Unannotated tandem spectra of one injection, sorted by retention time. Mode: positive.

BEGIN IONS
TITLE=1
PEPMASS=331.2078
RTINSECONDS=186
105.034 139
133.015 80
149.060 999
150.063 81
250.056 69
270.938 65
278.036 63
315.178 90
329.196 90
331.208 827
END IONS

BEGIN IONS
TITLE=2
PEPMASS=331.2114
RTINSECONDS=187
108.080 47
115.059 74
121.065 81
149.061 921
150.064 109
155.925 46
182.091 55
329.168 49
329.199 150
331.211 999
END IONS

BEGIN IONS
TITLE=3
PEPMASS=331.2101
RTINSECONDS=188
77.039 31
107.072 24
149.060 490
150.064 39
172.122 33
181.028 25
303.750 25
329.153 25
329.195 59
331.209 999
END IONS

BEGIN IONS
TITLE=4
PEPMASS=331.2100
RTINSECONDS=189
149.061 375
150.062 43
177.019 19
184.037 26
236.997 18
245.138 19
270.143 18
279.087 18
329.193 147
331.209 999
END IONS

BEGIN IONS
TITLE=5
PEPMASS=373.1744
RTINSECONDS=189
156.900 84
181.124 76
204.068 79
210.089 90
212.113 100
324.674 132
349.000 82
357.971 79
371.041 90
373.175 999
END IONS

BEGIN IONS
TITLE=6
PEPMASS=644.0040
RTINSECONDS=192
208.003 97
252.121 122
334.950 89
355.012 97
464.554 76
497.882 92
543.636 104
602.024 81
641.270 89
644.010 999
END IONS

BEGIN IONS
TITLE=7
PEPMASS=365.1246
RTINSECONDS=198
107.967 421
159.115 701
177.037 456
177.060 456
193.085 491
198.139 421
326.246 456
336.147 684
345.085 438
363.219 999
END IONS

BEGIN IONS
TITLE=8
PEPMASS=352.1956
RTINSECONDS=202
124.076 159
136.076 149
164.071 427
165.074 99
182.082 999
183.082 115
220.023 33
226.055 40
246.057 36
352.195 41
END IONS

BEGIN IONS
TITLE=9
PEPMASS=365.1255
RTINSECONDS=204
149.008 743
164.068 860
201.006 790
204.941 790
216.007 837
219.992 767
248.049 999
262.984 906
320.226 883
330.684 790
END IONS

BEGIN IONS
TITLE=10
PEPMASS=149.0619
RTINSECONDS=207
105.034 304
107.041 40
117.054 60
122.097 38
149.059 999
END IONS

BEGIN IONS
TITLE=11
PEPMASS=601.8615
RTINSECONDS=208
89.062 564
133.089 886
144.075 516
188.105 999
265.180 838
276.154 500
393.072 580
395.062 500
559.047 660
585.257 564
END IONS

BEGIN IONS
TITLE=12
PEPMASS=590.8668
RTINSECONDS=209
133.088 275
215.026 115
232.105 115
265.145 203
284.159 118
303.130 144
343.165 999
411.203 124
466.240 242
524.672 131
END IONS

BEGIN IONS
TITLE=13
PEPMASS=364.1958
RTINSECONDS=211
136.062 55
150.057 246
151.075 67
159.060 53
164.072 73
238.110 999
239.116 154
240.109 80
241.108 65
345.026 53
END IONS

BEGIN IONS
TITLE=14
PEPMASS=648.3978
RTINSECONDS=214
133.088 157
199.130 71
221.146 55
285.108 47
325.977 53
337.106 999
337.178 63
338.110 125
351.097 52
621.959 50
END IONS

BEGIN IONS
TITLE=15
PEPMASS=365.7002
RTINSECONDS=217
124.078 999
134.020 362
134.094 337
137.089 362
200.028 375
283.999 387
293.153 487
301.954 437
304.098 375
365.700 562
END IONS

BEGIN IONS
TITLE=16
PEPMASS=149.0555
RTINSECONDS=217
90.903 303
105.032 999
123.095 378
126.970 576
END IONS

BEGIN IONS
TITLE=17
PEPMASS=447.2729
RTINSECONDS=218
124.079 128
144.090 78
155.085 74
300.992 69
301.023 74
319.227 78
346.049 90
397.795 147
445.261 143
447.272 999
END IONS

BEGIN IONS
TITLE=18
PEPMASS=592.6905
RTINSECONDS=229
133.086 190
155.101 177
199.134 58
221.144 122
343.166 999
343.694 49
344.167 189
466.233 88
492.511 52
590.308 49
END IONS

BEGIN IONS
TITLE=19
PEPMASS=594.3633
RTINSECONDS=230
89.058 96
133.087 239
155.099 128
177.112 161
199.126 243
265.169 138
343.168 999
344.164 225
591.313 563
592.317 310
END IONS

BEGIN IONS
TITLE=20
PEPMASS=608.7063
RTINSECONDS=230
89.060 400
133.086 999
146.090 208
155.103 288
168.109 237
177.113 525
188.105 171
199.124 331
221.132 180
265.164 263
END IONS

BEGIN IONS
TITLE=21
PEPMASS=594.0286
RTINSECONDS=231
89.063 67
133.085 89
221.136 60
343.165 999
344.171 304
444.041 59
466.231 67
467.238 60
591.320 526
592.322 226
END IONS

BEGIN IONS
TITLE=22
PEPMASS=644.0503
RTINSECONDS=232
87.047 408
89.061 999
133.088 808
177.113 504
221.137 775
232.124 488
276.137 408
341.049 384
636.394 760
642.386 424
END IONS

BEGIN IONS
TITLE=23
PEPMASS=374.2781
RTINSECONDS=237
146.107 103
149.065 144
157.098 164
159.120 108
207.138 157
213.163 157
215.179 150
245.153 164
355.264 999
356.264 388
END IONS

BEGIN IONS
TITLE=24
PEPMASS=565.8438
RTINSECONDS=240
80.056 144
89.061 295
102.068 208
124.082 284
133.086 999
146.093 212
166.089 175
177.112 321
199.128 294
221.139 235
END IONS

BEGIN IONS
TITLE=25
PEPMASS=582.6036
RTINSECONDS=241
89.060 999
102.069 461
124.084 777
133.084 790
144.079 276
155.101 249
166.091 494
177.112 579
190.118 306
221.135 272
END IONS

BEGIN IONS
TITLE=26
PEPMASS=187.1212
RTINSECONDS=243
102.970 77
120.975 61
154.022 129
159.003 162
163.116 92
165.080 95
170.061 98
181.128 74
181.954 64
187.120 999
END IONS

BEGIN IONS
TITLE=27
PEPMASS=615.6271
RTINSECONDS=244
89.060 452
102.067 334
124.085 231
133.085 999
177.114 647
188.104 302
199.125 199
210.117 175
221.133 203
243.150 167
END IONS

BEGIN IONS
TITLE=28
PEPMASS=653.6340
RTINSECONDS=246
89.061 466
124.082 214
133.085 581
166.090 266
177.112 416
188.104 321
221.140 260
331.178 180
337.104 999
338.113 257
END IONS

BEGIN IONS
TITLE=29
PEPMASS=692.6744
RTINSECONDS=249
87.046 249
89.061 895
124.084 267
133.085 999
146.096 421
155.099 285
177.113 857
199.122 267
221.141 388
243.150 397
END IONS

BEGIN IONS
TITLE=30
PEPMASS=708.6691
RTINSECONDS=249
89.060 538
117.090 132
133.087 999
134.092 118
144.078 220
146.095 184
177.112 552
199.125 223
221.138 226
254.142 150
END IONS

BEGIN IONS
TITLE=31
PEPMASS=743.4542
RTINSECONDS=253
87.044 297
89.061 731
102.069 360
124.081 429
133.087 999
146.091 247
155.099 308
168.108 380
177.114 571
221.139 504
END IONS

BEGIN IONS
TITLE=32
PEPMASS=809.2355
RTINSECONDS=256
89.059 784
102.068 426
117.090 304
124.082 312
133.086 999
146.095 366
177.111 699
190.125 267
199.128 261
221.138 722
END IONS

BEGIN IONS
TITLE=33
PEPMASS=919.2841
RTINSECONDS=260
87.042 266
89.057 630
131.066 168
133.084 999
177.110 799
199.121 190
221.134 344
243.149 184
265.159 253
917.765 165
END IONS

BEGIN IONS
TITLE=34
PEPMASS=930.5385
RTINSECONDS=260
89.058 826
133.084 999
144.074 277
146.090 185
177.107 684
199.121 257
212.125 183
221.128 415
265.162 187
929.034 223
END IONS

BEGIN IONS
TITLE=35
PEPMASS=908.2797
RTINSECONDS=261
87.044 347
89.058 541
117.083 225
133.082 999
144.075 250
177.112 468
190.115 250
221.131 392
265.157 316
642.844 166
END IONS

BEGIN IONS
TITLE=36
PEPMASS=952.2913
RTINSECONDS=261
89.057 828
113.057 180
131.067 160
133.081 999
146.091 219
177.107 742
221.133 470
243.141 161
265.156 341
949.785 164
END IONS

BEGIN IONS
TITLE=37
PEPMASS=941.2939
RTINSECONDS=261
89.058 999
133.082 889
166.089 217
177.106 570
221.134 452
243.149 487
265.157 460
287.168 214
938.794 226
939.762 246
END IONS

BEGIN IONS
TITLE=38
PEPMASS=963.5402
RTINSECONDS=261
87.042 314
89.058 470
131.067 206
133.081 999
177.107 779
243.147 267
960.554 237
960.804 292
961.290 206
961.781 334
END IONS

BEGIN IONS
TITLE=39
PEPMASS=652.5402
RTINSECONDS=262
89.057 800
102.065 262
124.077 401
133.082 999
146.090 369
155.095 288
168.103 220
177.107 740
199.120 229
221.132 350
END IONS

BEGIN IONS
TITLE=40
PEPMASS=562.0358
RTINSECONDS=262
80.052 286
87.042 233
89.058 871
102.065 420
124.078 483
133.082 999
146.090 276
155.095 166
177.108 554
221.132 202
END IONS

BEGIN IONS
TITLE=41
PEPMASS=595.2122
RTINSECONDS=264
80.053 234
89.058 918
102.066 360
124.079 443
133.083 999
144.074 255
146.091 346
166.087 300
177.109 600
221.133 226
END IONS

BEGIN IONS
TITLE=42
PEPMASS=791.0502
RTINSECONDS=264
87.042 399
89.058 815
133.084 999
155.098 270
177.110 810
178.110 171
199.121 161
212.136 168
221.132 577
638.472 173
END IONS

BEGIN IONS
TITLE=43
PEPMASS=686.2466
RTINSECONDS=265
89.059 999
102.067 332
124.079 347
133.084 914
146.091 215
155.098 246
168.105 187
177.110 666
199.124 243
221.135 239
END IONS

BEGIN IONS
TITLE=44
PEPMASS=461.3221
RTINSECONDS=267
89.064 150
124.081 122
136.091 100
169.063 81
213.163 100
251.129 94
275.956 85
313.024 128
350.148 91
461.323 999
END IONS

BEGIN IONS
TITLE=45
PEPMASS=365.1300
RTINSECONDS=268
83.046 755
223.091 731
261.039 682
264.939 682
283.992 682
290.180 877
301.159 804
322.025 999
342.920 975
350.021 634
END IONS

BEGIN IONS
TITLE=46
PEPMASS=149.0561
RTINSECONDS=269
97.010 64
105.034 94
126.969 52
147.116 57
149.060 999
END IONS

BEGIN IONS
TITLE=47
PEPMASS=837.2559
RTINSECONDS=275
226.128 98
366.130 88
401.121 91
402.221 93
601.188 157
650.141 91
711.215 83
713.084 88
774.747 86
837.262 999
END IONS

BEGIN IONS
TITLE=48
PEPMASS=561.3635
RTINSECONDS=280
89.059 147
124.080 143
133.082 108
235.791 85
241.113 74
249.167 87
265.166 95
323.160 87
559.291 77
561.358 999
END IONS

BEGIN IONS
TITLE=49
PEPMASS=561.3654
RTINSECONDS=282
89.060 188
146.094 84
230.241 82
234.943 90
271.150 87
287.025 103
386.683 98
412.169 82
518.981 87
561.363 999
END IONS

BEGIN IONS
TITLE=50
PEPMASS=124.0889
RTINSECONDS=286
79.054 34
84.045 60
118.035 27
124.086 999
END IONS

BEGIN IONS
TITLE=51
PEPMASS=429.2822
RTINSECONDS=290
125.098 110
147.117 96
159.115 104
169.092 99
282.892 87
388.881 96
391.017 116
407.064 107
413.302 150
429.283 999
END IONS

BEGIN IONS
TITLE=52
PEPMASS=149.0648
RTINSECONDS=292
105.038 999
122.061 244
136.016 197
END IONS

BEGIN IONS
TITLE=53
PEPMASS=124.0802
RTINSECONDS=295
90.947 999
END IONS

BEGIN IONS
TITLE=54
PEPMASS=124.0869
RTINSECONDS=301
123.055 36
123.093 37
124.040 154
124.088 999
END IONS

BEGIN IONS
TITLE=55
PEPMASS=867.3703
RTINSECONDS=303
250.065 20
374.950 21
437.194 59
453.089 35
453.169 999
454.172 323
455.166 117
456.173 25
457.332 20
622.040 23
END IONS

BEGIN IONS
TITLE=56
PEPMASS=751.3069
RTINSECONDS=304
255.987 15
303.129 33
337.110 53
437.194 999
437.373 15
438.197 333
439.199 101
440.214 18
695.703 16
747.831 14
END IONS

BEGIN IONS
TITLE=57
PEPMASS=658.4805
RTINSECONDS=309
117.093 999
133.088 67
175.132 394
233.176 181
251.147 77
291.217 127
349.261 65
364.422 64
383.275 65
515.605 65
END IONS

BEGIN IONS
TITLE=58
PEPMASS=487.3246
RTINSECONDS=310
155.095 76
173.139 74
224.137 91
279.089 74
377.980 79
395.654 89
422.163 109
443.112 96
462.839 81
487.323 999
END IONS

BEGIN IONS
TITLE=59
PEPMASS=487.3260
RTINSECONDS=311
173.027 77
173.094 74
243.135 100
259.107 94
275.169 77
300.267 103
307.891 80
359.012 80
484.272 94
487.327 999
END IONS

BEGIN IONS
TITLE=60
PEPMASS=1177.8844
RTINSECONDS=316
215.179 23
339.270 67
357.279 999
358.283 250
359.286 31
375.291 123
376.293 46
785.593 479
786.599 227
787.601 56
END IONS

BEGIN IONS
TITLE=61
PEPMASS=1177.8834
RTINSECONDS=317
339.272 58
357.280 999
358.285 266
375.289 136
376.294 44
767.589 34
784.587 35
785.596 393
786.592 278
787.609 87
END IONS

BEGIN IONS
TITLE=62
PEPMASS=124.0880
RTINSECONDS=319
107.062 24
114.026 45
124.087 999
END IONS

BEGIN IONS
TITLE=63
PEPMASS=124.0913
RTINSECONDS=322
108.047 52
113.965 36
124.088 999
END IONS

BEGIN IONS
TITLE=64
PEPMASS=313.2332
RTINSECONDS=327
105.032 117
105.072 96
125.018 77
149.060 999
157.017 77
177.017 74
291.947 106
294.972 77
295.246 77
313.233 784
END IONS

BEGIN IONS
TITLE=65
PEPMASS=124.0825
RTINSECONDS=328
83.061 861
84.959 999
END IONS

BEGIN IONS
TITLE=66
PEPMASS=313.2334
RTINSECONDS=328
81.070 88
129.028 90
147.996 93
149.061 999
150.061 139
193.166 66
203.006 85
218.062 78
257.910 88
313.234 317
END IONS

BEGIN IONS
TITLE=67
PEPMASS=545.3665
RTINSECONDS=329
124.078 98
140.071 72
207.047 72
214.096 72
266.929 83
275.103 78
327.159 80
505.183 104
510.025 72
545.367 999
END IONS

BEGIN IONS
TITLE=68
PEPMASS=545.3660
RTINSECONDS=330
89.061 110
130.031 103
133.087 176
213.788 73
340.148 87
366.440 101
387.183 82
455.657 80
462.294 80
545.364 999
END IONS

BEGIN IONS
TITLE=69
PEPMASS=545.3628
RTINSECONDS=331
138.095 49
162.113 63
256.102 72
279.815 65
341.308 53
383.964 53
384.886 51
398.058 53
459.545 53
545.369 999
END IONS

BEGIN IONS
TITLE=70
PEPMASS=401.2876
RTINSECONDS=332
134.977 68
157.014 128
222.847 92
229.071 71
347.232 81
353.236 73
382.001 84
384.341 105
399.306 149
401.289 999
END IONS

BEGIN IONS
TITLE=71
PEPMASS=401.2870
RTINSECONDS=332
151.977 48
168.955 44
185.101 42
206.094 45
297.997 45
383.339 44
395.717 48
399.069 44
399.307 185
401.291 999
END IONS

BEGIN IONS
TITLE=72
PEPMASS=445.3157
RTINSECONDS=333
242.906 82
266.954 102
310.998 79
407.056 79
413.488 76
425.345 108
428.371 82
443.325 155
443.532 82
445.310 999
END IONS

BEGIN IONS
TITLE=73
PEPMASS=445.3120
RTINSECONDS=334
252.056 85
258.132 94
329.951 68
349.189 65
370.212 94
394.763 71
401.199 68
409.014 77
443.331 115
445.309 999
END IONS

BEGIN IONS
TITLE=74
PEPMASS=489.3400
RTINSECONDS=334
99.985 73
109.101 73
110.970 81
357.303 84
362.049 76
385.243 107
440.505 73
446.268 93
487.363 76
489.339 999
END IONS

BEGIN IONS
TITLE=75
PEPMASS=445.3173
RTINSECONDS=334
123.036 79
154.944 99
182.961 82
315.022 85
337.101 76
420.408 79
443.232 85
443.352 147
443.741 76
445.318 999
END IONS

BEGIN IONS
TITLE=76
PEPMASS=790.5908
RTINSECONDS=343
117.093 258
184.073 999
215.031 366
267.216 300
358.862 258
479.247 408
490.846 250
773.574 500
789.057 425
790.602 766
END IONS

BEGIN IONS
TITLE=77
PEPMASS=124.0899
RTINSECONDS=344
83.051 61
83.063 75
84.063 28
124.087 999
END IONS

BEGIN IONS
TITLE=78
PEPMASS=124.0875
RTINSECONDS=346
117.962 25
124.087 999
END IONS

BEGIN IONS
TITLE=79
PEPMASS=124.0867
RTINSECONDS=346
83.062 40
84.044 47
95.088 37
124.089 999
END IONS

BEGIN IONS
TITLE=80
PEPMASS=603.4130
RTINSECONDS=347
89.060 80
170.125 93
221.135 80
226.947 104
261.148 86
291.106 86
341.305 99
553.235 93
601.188 80
603.410 999
END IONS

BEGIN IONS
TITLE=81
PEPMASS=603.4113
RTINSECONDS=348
156.109 84
172.095 79
245.130 73
334.110 73
341.306 168
387.140 91
561.375 141
600.366 89
600.421 84
603.409 999
END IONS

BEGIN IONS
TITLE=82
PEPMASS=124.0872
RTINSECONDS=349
84.044 48
124.088 999
END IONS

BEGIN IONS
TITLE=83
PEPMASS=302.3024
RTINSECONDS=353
109.103 174
165.003 107
213.253 107
252.274 130
254.289 187
266.283 107
284.296 484
285.303 184
300.294 174
302.306 999
END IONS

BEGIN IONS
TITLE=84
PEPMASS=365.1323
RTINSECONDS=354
136.930 76
165.127 92
243.112 148
249.049 89
259.237 92
281.165 56
299.909 76
303.072 86
350.302 66
365.135 999
END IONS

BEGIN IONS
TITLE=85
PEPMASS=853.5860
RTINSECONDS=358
260.980 62
377.196 57
391.007 46
413.124 55
746.503 46
747.074 53
777.017 51
828.590 51
850.649 67
853.595 999
END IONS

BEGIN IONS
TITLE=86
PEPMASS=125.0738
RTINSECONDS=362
83.054 123
84.044 175
84.959 274
98.061 123
125.074 999
END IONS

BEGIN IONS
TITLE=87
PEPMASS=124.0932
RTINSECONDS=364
83.063 999
84.054 479
END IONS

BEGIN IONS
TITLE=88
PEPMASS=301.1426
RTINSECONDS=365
127.110 57
155.111 59
210.093 55
240.066 57
245.075 76
260.071 69
270.277 132
271.069 59
276.175 59
301.144 999
END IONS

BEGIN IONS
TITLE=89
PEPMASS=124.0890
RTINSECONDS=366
83.063 97
84.044 36
122.069 57
124.088 999
END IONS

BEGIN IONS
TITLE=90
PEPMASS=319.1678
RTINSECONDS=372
90.968 74
99.119 120
133.087 156
139.073 78
207.072 83
220.023 83
234.039 110
240.021 152
285.240 110
319.167 999
END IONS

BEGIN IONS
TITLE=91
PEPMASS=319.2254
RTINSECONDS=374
132.104 100
132.928 76
163.154 93
174.094 66
183.099 73
199.111 80
214.120 80
233.089 70
245.042 86
319.222 999
END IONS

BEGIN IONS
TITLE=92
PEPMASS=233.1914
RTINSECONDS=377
98.987 64
146.074 57
152.083 66
161.093 57
190.053 50
207.138 94
211.208 50
217.160 110
218.144 60
233.193 999
END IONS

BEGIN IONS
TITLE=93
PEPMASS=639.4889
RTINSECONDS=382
321.212 277
337.107 378
338.109 98
339.222 918
340.226 111
357.231 999
358.235 279
375.240 606
376.245 133
639.491 785
END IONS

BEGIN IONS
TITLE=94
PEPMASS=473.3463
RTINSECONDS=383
135.114 73
175.133 94
299.255 94
339.232 84
345.235 105
346.240 73
357.233 110
429.237 70
471.345 66
473.344 999
END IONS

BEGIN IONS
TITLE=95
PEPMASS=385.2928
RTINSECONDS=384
82.944 78
85.063 53
131.086 57
273.223 55
339.195 55
339.227 53
345.243 70
347.241 57
368.359 66
385.292 999
END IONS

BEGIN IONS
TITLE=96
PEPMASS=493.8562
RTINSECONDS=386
116.072 590
117.090 999
153.009 681
228.915 885
292.235 795
299.236 590
353.268 590
362.282 726
451.014 818
491.222 659
END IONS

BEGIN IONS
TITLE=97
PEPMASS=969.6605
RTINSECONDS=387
144.076 856
306.145 771
522.307 856
593.934 799
673.358 828
761.887 742
835.540 771
963.120 771
965.705 999
966.706 771
END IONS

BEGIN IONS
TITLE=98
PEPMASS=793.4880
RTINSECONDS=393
184.079 127
233.188 130
284.852 127
337.111 127
536.536 120
747.444 141
747.503 134
789.540 278
791.608 141
793.486 999
END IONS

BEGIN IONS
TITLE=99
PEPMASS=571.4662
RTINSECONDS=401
133.085 916
177.114 515
178.114 333
210.065 288
313.275 605
371.224 999
372.228 325
444.952 257
553.450 394
569.357 363
END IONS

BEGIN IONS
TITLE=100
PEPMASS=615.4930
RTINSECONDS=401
86.096 580
127.040 580
161.097 500
265.017 806
415.252 564
422.828 483
476.958 612
579.316 516
613.331 564
615.489 999
END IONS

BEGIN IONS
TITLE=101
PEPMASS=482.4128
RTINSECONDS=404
89.061 129
93.071 113
133.086 366
155.010 110
184.074 149
283.176 999
284.183 160
337.104 124
465.371 215
482.408 294
END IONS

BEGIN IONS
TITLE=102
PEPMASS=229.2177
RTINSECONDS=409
81.067 96
85.100 139
89.062 185
97.066 163
105.022 102
163.140 105
167.145 102
205.129 126
215.027 105
229.222 999
END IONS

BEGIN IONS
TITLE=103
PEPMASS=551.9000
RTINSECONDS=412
117.090 970
118.101 266
215.146 714
233.180 999
262.195 304
317.177 323
361.165 276
408.319 380
549.285 371
549.347 314
END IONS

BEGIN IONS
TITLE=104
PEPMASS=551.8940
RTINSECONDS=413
98.098 264
117.094 999
175.142 396
176.128 273
186.127 471
196.219 311
245.174 264
273.188 330
328.755 273
408.329 302
END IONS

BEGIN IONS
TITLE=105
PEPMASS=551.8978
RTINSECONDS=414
117.090 999
133.083 460
155.007 824
157.105 682
186.124 444
215.148 809
233.170 587
485.367 523
505.345 460
525.463 507
END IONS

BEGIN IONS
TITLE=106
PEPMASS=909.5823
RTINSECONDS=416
129.990 83
184.058 73
196.970 67
313.273 87
431.162 78
639.496 76
863.579 179
905.650 78
906.660 69
909.576 999
END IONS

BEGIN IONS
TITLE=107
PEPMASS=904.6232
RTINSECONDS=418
87.045 282
289.232 163
337.110 152
508.836 179
575.404 190
747.486 157
863.575 228
901.376 157
901.595 152
904.627 999
END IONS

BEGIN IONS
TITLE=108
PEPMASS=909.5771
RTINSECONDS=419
87.045 147
281.046 49
320.214 51
337.107 51
446.201 64
848.471 78
863.559 70
905.620 78
906.646 118
909.574 999
END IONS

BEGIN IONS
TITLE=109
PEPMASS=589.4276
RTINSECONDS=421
121.103 60
140.905 55
161.095 53
177.070 58
181.846 55
183.069 58
337.104 68
371.159 55
408.288 98
589.431 999
END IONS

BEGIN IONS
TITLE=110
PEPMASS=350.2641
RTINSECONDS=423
95.086 253
99.084 195
116.997 227
168.026 188
223.056 454
239.241 344
240.240 253
313.207 383
313.274 999
350.264 551
END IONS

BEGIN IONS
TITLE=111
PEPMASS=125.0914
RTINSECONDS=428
83.061 655
93.955 861
107.064 999
END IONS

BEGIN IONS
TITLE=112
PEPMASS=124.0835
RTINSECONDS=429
83.061 21
124.087 999
END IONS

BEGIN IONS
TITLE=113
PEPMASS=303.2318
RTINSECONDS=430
79.057 45
84.079 45
107.087 49
142.022 57
171.092 51
195.140 49
298.007 53
298.887 72
301.079 47
303.230 999
END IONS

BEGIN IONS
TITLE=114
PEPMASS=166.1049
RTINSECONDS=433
85.042 64
123.095 60
124.088 999
125.085 103
126.078 99
143.994 64
147.115 53
148.088 172
149.071 39
END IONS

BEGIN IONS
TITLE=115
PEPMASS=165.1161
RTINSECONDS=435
81.041 77
83.060 66
119.083 52
124.089 999
125.090 99
136.099 63
148.071 60
148.084 77
165.117 261
END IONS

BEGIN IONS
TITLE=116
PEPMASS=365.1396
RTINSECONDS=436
179.112 85
184.126 71
227.952 71
252.069 74
321.930 90
326.024 87
331.115 69
347.312 119
359.246 69
365.139 999
END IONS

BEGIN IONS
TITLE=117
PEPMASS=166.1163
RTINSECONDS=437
84.045 67
122.084 72
124.087 999
125.080 58
148.087 78
162.005 58
END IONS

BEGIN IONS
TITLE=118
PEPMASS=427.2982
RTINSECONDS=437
85.019 70
90.978 70
127.074 99
201.032 73
230.160 83
241.141 76
363.942 78
372.163 78
425.243 73
427.304 999
END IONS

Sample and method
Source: Homo sapiens
MS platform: impact
Time: day 18
Extract: ethanol-water (9:1)
Material: feces
Method: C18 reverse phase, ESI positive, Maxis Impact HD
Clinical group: healthy
Dataset: Malawi Legume Study
Tags: Stool, metabolomics
Accession: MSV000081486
